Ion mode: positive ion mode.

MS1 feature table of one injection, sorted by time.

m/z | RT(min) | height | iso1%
810.264 | 6.41 | 4.9e1 | -
778.196 | 6.41 | 4.3e1 | -
177.055 | 6.41 | 2.5e1 | -
817.168 | 6.41 | 2.3e1 | -
100.504 | 6.41 | 1.5e1 | -
111.017 | 6.42 | 5.9e1 | -
810.251 | 6.42 | 4.6e1 | -
112.956 | 6.42 | 1.6e1 | -
824.284 | 6.43 | 3.6e1 | 61
141.954 | 6.45 | 3.8e1 | -
111.978 | 6.45 | 2.2e1 | -
195.131 | 6.45 | 1.8e1 | -
419.089 | 6.49 | 8.0e1 | 31
419.084 | 6.50 | 6.9e1 | -
128.949 | 6.50 | 5.9e1 | -
405.103 | 6.50 | 3.4e1 | -
157.991 | 6.53 | 1.4e1 | -
112.013 | 6.54 | 3.0e1 | -
100.506 | 6.54 | 1.6e1 | -
112.952 | 6.55 | 1.9e1 | -
115.960 | 6.56 | 2.2e1 | -
111.981 | 6.57 | 2.6e1 | -
139.981 | 6.59 | 1.5e1 | -
171.989 | 6.63 | 1.4e1 | -
184.975 | 6.65 | 1.5e1 | -
186.952 | 6.68 | 4.9e1 | -
182.962 | 6.69 | 1.7e1 | -
169.973 | 6.70 | 1.8e1 | -
112.956 | 6.75 | 1.6e1 | -
112.012 | 6.76 | 3.4e1 | -
186.953 | 6.81 | 5.6e1 | -
157.997 | 6.81 | 1.6e1 | -
128.948 | 6.82 | 6.4e1 | -
112.008 | 6.83 | 2.6e1 | -
169.974 | 6.84 | 1.5e1 | -
141.957 | 6.85 | 4.1e1 | -
791.205 | 6.85 | 2.3e1 | -
115.961 | 6.86 | 2.1e1 | -
171.989 | 6.88 | 1.6e1 | -
158.002 | 6.89 | 1.5e1 | -
241.881 | 6.89 | 1.4e1 | -
141.954 | 6.93 | 4.4e1 | -
111.980 | 6.93 | 2.6e1 | -
100.505 | 6.93 | 1.8e1 | -
112.957 | 6.98 | 1.4e1 | -
285.158 | 6.99 | 1.6e1 | -
111.516 | 7.00 | 1.6e1 | -
631.144 | 7.02 | 3.2e1 | -
616.266 | 7.02 | 2.5e1 | -
273.178 | 7.02 | 1.4e1 | -
557.145 | 7.03 | 5.2e1 | -
157.994 | 7.03 | 1.6e1 | -
130.964 | 7.04 | 5.8e1 | -
141.956 | 7.05 | 4.2e1 | -
714.047 | 7.09 | 6.3e1 | -
330.067 | 7.09 | 3.4e1 | -
426.012 | 7.09 | 1.7e1 | -
549.113 | 7.12 | 3.2e1 | -
645.279 | 7.13 | 2.3e1 | -
374.284 | 7.15 | 3.6e1 | -
475.330 | 7.16 | 1.6e1 | -
365.131 | 7.17 | 7.1e1 | -
307.081 | 7.17 | 4.6e1 | -
107.087 | 7.17 | 1.7e1 | -
257.184 | 7.18 | 7.2e1 | -
708.357 | 7.18 | 5.7e1 | 67
716.370 | 7.18 | 5.5e1 | -
603.408 | 7.18 | 5.1e1 | -
235.165 | 7.18 | 5.1e1 | -
487.325 | 7.18 | 4.8e1 | -
1091.477 | 7.18 | 4.3e1 | 92
585.407 | 7.18 | 3.9e1 | -
384.145 | 7.18 | 3.5e1 | -
133.094 | 7.18 | 3.0e1 | -
107.082 | 7.18 | 2.1e1 | -
622.418 | 7.18 | 1.7e1 | -
681.403 | 7.19 | 6.7e1 | 48
360.264 | 7.19 | 6.6e1 | 23
177.123 | 7.19 | 5.4e1 | -
159.112 | 7.19 | 4.9e1 | -
346.248 | 7.19 | 4.8e1 | -
135.113 | 7.19 | 3.6e1 | -
506.338 | 7.19 | 3.1e1 | -
167.138 | 7.19 | 2.5e1 | -
424.149 | 7.19 | 2.1e1 | -
764.274 | 7.19 | 1.6e1 | -
387.144 | 7.20 | 3.6e1 | -
557.151 | 7.21 | 5.0e1 | -
112.012 | 7.21 | 3.0e1 | -
130.964 | 7.22 | 5.2e1 | -
497.131 | 7.24 | 5.9e1 | -
157.998 | 7.25 | 1.6e1 | -
211.129 | 7.26 | 2.0e1 | -
115.961 | 7.26 | 1.8e1 | -
661.270 | 7.26 | 3.3e1 | -
616.271 | 7.27 | 2.5e1 | -
158.004 | 7.27 | 1.8e1 | -
130.963 | 7.30 | 5.9e1 | -
113.961 | 7.31 | 7.1e1 | -
169.973 | 7.31 | 2.1e1 | -
145.929 | 7.31 | 1.6e1 | -
139.980 | 7.33 | 1.4e1 | -
110.013 | 7.36 | 3.0e1 | -
171.987 | 7.36 | 1.5e1 | -
186.952 | 7.37 | 5.2e1 | -
141.957 | 7.37 | 4.1e1 | -
111.980 | 7.41 | 2.5e1 | -
115.962 | 7.42 | 2.2e1 | -
128.949 | 7.43 | 6.5e1 | 8
157.995 | 7.44 | 1.5e1 | -
100.505 | 7.48 | 2.2e1 | -
169.970 | 7.48 | 1.5e1 | -
323.075 | 7.53 | 7.0e1 | -
112.012 | 7.53 | 3.9e1 | -
184.980 | 7.53 | 1.5e1 | -
324.085 | 7.53 | 2.5e1 | -
612.279 | 7.54 | 7.8e1 | -
110.013 | 7.54 | 1.9e1 | -
147.112 | 7.55 | 6.9e1 | -
251.122 | 7.55 | 4.5e1 | -
115.961 | 7.55 | 2.4e1 | -
614.288 | 7.55 | 2.4e1 | -
145.925 | 7.56 | 1.5e1 | -
363.294 | 7.57 | 1.8e1 | -
661.487 | 7.60 | 1.9e1 | -
163.106 | 7.60 | 1.6e1 | -
348.268 | 7.61 | 8.0e1 | -
1097.522 | 7.61 | 7.6e1 | -
625.454 | 7.61 | 5.5e1 | -
699.415 | 7.61 | 5.1e1 | -
1099.527 | 7.61 | 3.9e1 | -
710.390 | 7.61 | 3.9e1 | -
171.094 | 7.61 | 2.6e1 | -
885.228 | 7.61 | 2.0e1 | -
159.113 | 7.62 | 8.4e1 | -
369.192 | 7.62 | 7.6e1 | -
607.443 | 7.62 | 6.0e1 | -
362.282 | 7.62 | 5.8e1 | -
267.065 | 7.62 | 5.6e1 | -
1100.528 | 7.62 | 5.4e1 | 38
171.099 | 7.62 | 4.5e1 | -
426.168 | 7.62 | 4.4e1 | -
167.140 | 7.62 | 4.2e1 | -
1045.625 | 7.62 | 4.2e1 | -
596.291 | 7.62 | 3.9e1 | -
736.354 | 7.62 | 3.4e1 | -
723.387 | 7.62 | 3.0e1 | -
111.079 | 7.62 | 2.8e1 | -
279.215 | 7.62 | 2.8e1 | -
135.111 | 7.63 | 6.2e1 | -
151.109 | 7.63 | 3.8e1 | -
686.426 | 7.63 | 3.6e1 | -
259.199 | 7.63 | 3.3e1 | -
100.502 | 7.69 | 1.4e1 | -
309.094 | 7.70 | 2.3e1 | -
754.292 | 7.70 | 2.2e1 | -
489.224 | 7.70 | 1.8e1 | -
109.100 | 7.70 | 1.6e1 | -
119.082 | 7.71 | 7.9e1 | -
137.127 | 7.71 | 7.0e1 | 13
750.285 | 7.71 | 6.2e1 | -
273.079 | 7.71 | 5.6e1 | -
504.196 | 7.71 | 4.6e1 | -
751.298 | 7.71 | 2.8e1 | -
488.218 | 7.71 | 2.6e1 | -
137.088 | 7.71 | 1.7e1 | -
538.148 | 7.71 | 1.6e1 | -
749.281 | 7.72 | 7.8e1 | -
133.097 | 7.72 | 7.5e1 | -
273.074 | 7.72 | 5.9e1 | -
752.289 | 7.72 | 3.9e1 | -
105.067 | 7.72 | 3.7e1 | -
524.251 | 7.72 | 2.1e1 | -
107.084 | 7.72 | 2.0e1 | -
238.146 | 7.72 | 2.0e1 | -
121.097 | 7.73 | 3.7e1 | -
111.982 | 7.76 | 2.2e1 | -
139.982 | 7.76 | 1.8e1 | -
171.985 | 7.76 | 1.5e1 | -
111.514 | 7.77 | 1.4e1 | -
115.965 | 7.80 | 1.4e1 | -
128.948 | 7.80 | 5.6e1 | -
114.967 | 7.80 | 1.5e1 | -
100.505 | 7.81 | 2.4e1 | -
171.990 | 7.81 | 1.6e1 | -
186.954 | 7.82 | 4.8e1 | -
157.999 | 7.82 | 1.7e1 | -
112.015 | 7.83 | 3.4e1 | -
169.973 | 7.86 | 1.9e1 | -
112.953 | 7.90 | 2.2e1 | -
114.966 | 7.90 | 1.7e1 | -
141.955 | 7.91 | 4.8e1 | -
115.964 | 7.91 | 2.5e1 | -
111.978 | 7.92 | 2.8e1 | -
111.516 | 7.96 | 1.4e1 | -
111.983 | 7.97 | 2.2e1 | -
130.963 | 8.01 | 6.7e1 | -
114.967 | 8.01 | 1.7e1 | -
115.963 | 8.02 | 2.0e1 | -
145.928 | 8.04 | 1.7e1 | -
